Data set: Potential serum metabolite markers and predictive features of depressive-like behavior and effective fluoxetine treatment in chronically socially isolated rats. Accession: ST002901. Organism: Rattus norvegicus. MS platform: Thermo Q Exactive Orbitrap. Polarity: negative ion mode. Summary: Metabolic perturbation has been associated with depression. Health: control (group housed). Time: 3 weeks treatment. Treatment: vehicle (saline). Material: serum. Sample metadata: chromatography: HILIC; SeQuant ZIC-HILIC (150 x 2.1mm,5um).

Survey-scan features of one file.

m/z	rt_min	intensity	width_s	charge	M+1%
378.2415	9.38	3.8e5	29	-	-
452.2781	9.38	3.6e5	10	-	-
544.3357	9.38	2.7e5	10	-	-
355.0671	9.38	2.0e5	13	-	-
66.0097	9.38	7.1e4	20	-	-
72.9432	9.43	4.7e5	19	-	-
87.9732	9.43	4.2e5	26	-	-
259.8159	9.43	3.6e5	10	-	-
313.0565	9.43	3.2e5	13	-	-
125.8744	9.43	2.6e5	23	-	-
247.0402	9.43	1.8e5	33	-	-
86.0001	9.43	1.8e5	36	-	-
127.8715	9.43	1.6e5	29	-	-
380.2575	9.43	1.3e5	29	-	-
91.9743	9.43	1.0e5	26	-	-
570.2970	9.48	5.4e5	10	-	-
285.0614	9.48	3.8e5	13	-	-
292.1402	9.54	3.4e5	29	-	-
152.9875	9.54	2.4e5	10	-	-
215.0105	9.54	2.2e5	32	-	-
537.0464	9.54	2.0e5	19	-	-
328.1169	9.54	1.7e5	33	-	-
546.2962	9.54	1.2e5	13	-	-
330.1133	9.54	5.3e4	29	-	-
303.9210	9.59	4.8e5	23	-	-
305.9180	9.59	4.1e5	19	-	-
205.8404	9.59	3.1e5	33	-	-
207.8378	9.59	2.5e5	26	-	-
216.9458	9.59	2.2e5	13	-	-
217.1163	9.59	1.9e5	13	-	-
203.7997	9.59	1.8e5	26	-	-
378.0369	9.59	1.7e5	13	-	-
159.8462	9.59	1.3e5	48	-	-
221.9026	9.59	1.2e5	36	-	-
719.1079	9.59	1.1e5	13	-	-
447.0609	9.59	1.1e5	23	-	-
248.0341	9.64	5.7e5	19	2	31
214.9476	9.64	5.2e5	16	-	-
165.0412	9.64	5.1e5	13	-	-
94.9259	9.64	4.7e5	55	-	-
214.9998	9.64	3.9e5	13	-	-
85.0299	9.64	3.3e5	16	-	-
376.0393	9.64	3.1e5	16	-	-
321.0389	9.64	2.8e5	19	-	-
323.0362	9.64	2.4e5	19	-	-
717.1108	9.64	2.4e5	13	-	-
374.0421	9.64	2.3e5	16	-	-
268.0359	9.64	2.2e5	16	-	-
125.0257	9.64	1.0e5	29	-	-
96.9230	9.64	9.3e4	19	-	-
246.9916	9.70	4.2e5	13	-	-
130.0885	9.70	4.0e5	36	-	-
82.9723	9.70	3.3e5	26	-	-
535.0485	9.70	3.1e5	23	-	-
482.0454	9.70	2.8e5	19	-	-
539.0434	9.70	1.7e5	19	-	-
588.0530	9.70	1.5e5	19	-	-
590.0497	9.70	1.4e5	23	-	-
484.0430	9.70	1.3e5	23	-	-
592.0454	9.70	1.2e5	19	-	-
89.0477	9.70	8.7e4	23	-	-
102.9579	9.70	6.5e4	29	-	-
245.0436	9.75	5.8e5	13	-	-
257.8196	9.75	5.2e5	35	-	-
255.8222	9.75	4.9e5	35	-	-
75.0089	9.75	3.9e5	33	-	-
418.5161	9.75	3.3e5	23	-	-
411.1229	9.75	2.3e5	10	-	-
192.0520	9.81	1.2e5	13	-	-
785.0041	9.81	1.1e5	16	-	-
835.0119	9.81	5.0e4	16	-	-
245.1141	9.86	2.0e5	16	-	-
461.9909	9.92	3.0e5	19	-	-
595.4968	9.92	2.8e5	19	-	-
381.4873	9.92	2.3e5	16	-	-
624.9945	9.92	2.2e5	16	1	64
695.3325	9.92	2.2e5	16	-	-
694.6671	9.92	2.1e5	13	-	-
353.9873	9.92	2.1e5	16	-	-
488.4926	9.92	2.1e5	16	-	-
491.4879	9.92	1.8e5	19	-	-
569.9941	9.92	1.4e5	13	-	-
492.4859	9.92	1.2e5	16	-	-
621.0010	9.92	1.2e5	16	-	-
570.9921	9.92	1.1e5	13	-	-
500.3216	9.92	9.4e4	16	-	-
840.0052	9.92	8.6e4	13	-	-
444.6558	9.92	6.8e4	16	-	-
439.4820	9.92	6.7e4	13	-	-
620.0015	9.92	5.8e4	13	-	-
756.5048	9.92	5.2e4	13	-	-
755.5044	9.92	4.4e4	13	-	-
433.4910	9.92	3.3e4	13	-	-
357.9814	9.97	4.5e5	19	-	-
460.9923	9.97	4.4e5	32	-	-
331.4800	9.97	4.1e5	19	-	-
409.9859	9.97	3.7e5	23	-	-
515.9924	9.97	3.7e5	32	1	41
327.4857	9.97	3.7e5	19	-	-
489.4905	9.97	3.4e5	19	-	-
597.4945	9.97	2.9e5	19	-	-
407.9890	9.97	2.9e5	23	-	-
127.9447	9.97	2.8e5	19	-	-
383.4843	9.97	2.7e5	19	-	-
382.4857	9.97	2.3e5	19	-	-
408.9877	9.97	2.2e5	16	-	-
411.9835	9.97	2.0e5	23	-	-
435.4891	9.97	1.9e5	16	-	-
332.4784	9.97	1.9e5	16	-	-
410.9841	9.97	1.8e5	23	-	-
694.0018	9.97	1.7e5	16	-	-
514.9935	9.97	1.6e5	19	-	-
499.6562	9.97	1.6e5	13	-	-
487.4936	9.97	1.3e5	19	-	-
696.6641	9.97	1.2e5	16	-	-
678.9980	9.97	9.4e4	10	-	-
405.9916	9.97	8.4e4	20	-	-
307.9736	9.97	8.2e4	16	-	-
136.0345	9.97	8.0e4	16	-	-
783.0062	9.97	7.3e4	13	-	-
231.9526	9.97	6.3e4	16	-	-
406.9909	9.97	5.2e4	13	-	-
299.9855	10.02	5.7e5	23	-	-
525.0343	10.02	5.0e5	13	1	26
168.8370	10.02	3.9e5	19	-	-
84.9517	10.02	3.7e5	19	-	-
305.9766	10.02	3.5e5	23	-	-
252.9737	10.02	3.1e5	23	-	-
91.9674	10.02	2.9e5	19	-	-
110.9182	10.02	2.3e5	16	-	-
199.0203	10.02	2.2e5	19	-	-
838.0077	10.02	2.1e5	19	-	-
125.0023	10.02	2.0e5	22	-	-
543.4930	10.02	1.7e5	19	-	-
168.8331	10.02	1.7e5	10	-	-
352.9889	10.02	1.4e5	19	-	-
173.9982	10.02	1.3e5	19	-	-
837.0082	10.02	1.1e5	19	-	-
126.9995	10.02	9.3e4	19	-	-
162.8950	10.02	6.8e4	22	-	-
128.9343	10.08	5.5e5	29	-	-
115.9220	10.08	5.2e5	13	-	-
117.0207	10.08	4.3e5	32	-	-
105.0205	10.08	4.2e5	32	-	-
213.0174	10.08	3.7e5	19	-	-
125.8744	10.08	3.3e5	13	-	-
217.0162	10.08	3.2e5	13	-	-
349.0023	10.08	2.4e5	19	-	-
127.8715	10.08	2.3e5	22	-	-
155.0127	10.08	1.9e5	19	-	-
178.0518	10.08	1.6e5	22	-	-
160.8972	10.08	8.4e4	19	-	-
360.1303	10.13	5.5e5	16	-	-
215.0506	10.13	4.7e5	19	-	-
214.9996	10.13	4.2e5	16	-	-
215.0698	10.13	3.4e5	16	-	-
293.1142	10.13	3.2e5	16	-	-
122.0260	10.13	2.5e5	10	-	-
126.8822	10.13	2.0e5	16	-	-
170.8717	10.13	1.9e5	16	-	-
158.0832	10.13	1.6e5	19	-	-
367.1053	10.13	1.6e5	19	-	-
128.8793	10.13	1.3e5	26	-	-
89.0470	10.13	1.1e5	29	-	-
172.8687	10.13	9.4e4	16	-	-
221.9028	10.13	9.0e4	26	-	-
145.0517	10.13	7.6e4	42	-	-
91.0293	10.18	5.6e5	49	-	-
95.0146	10.18	5.3e5	19	-	-
125.0256	10.18	4.9e5	10	-	-
339.8976	10.18	4.3e5	13	-	-
83.0142	10.18	4.0e5	10	-	-
223.0463	10.18	3.8e5	52	1	8
341.8945	10.18	3.6e5	13	-	-
99.0097	10.18	2.8e5	23	-	-
73.0296	10.18	2.6e5	19	-	-
303.9208	10.18	2.6e5	13	-	-
136.8643	10.18	2.1e5	26	-	-
115.0414	10.18	1.9e5	32	-	-
116.0367	10.18	7.4e4	49	-	-
277.0508	10.24	5.7e5	13	-	-
177.0413	10.24	5.2e5	36	-	-
175.0256	10.24	4.4e5	13	-	-
342.0829	10.24	4.2e5	16	-	-
134.8663	10.24	3.5e5	39	-	-
239.0773	10.24	2.0e5	10	-	-
116.9084	10.24	1.4e5	29	-	-
159.0308	10.24	8.7e4	23	-	-
154.8513	10.24	7.9e4	13	-	-
104.9550	10.24	6.0e4	16	-	-
111.0101	10.24	3.7e4	55	-	-
315.0932	10.29	3.3e5	13	-	-
86.0001	10.29	2.7e5	19	-	-
187.9426	10.29	2.1e5	19	-	-
102.9579	10.29	2.0e5	19	-	-
144.0313	10.29	1.7e5	13	-	-
129.0206	10.29	1.6e5	36	-	-
72.9932	10.29	1.4e5	36	-	-
115.0049	10.29	1.3e5	22	-	-
232.9315	10.29	1.2e5	13	-	-
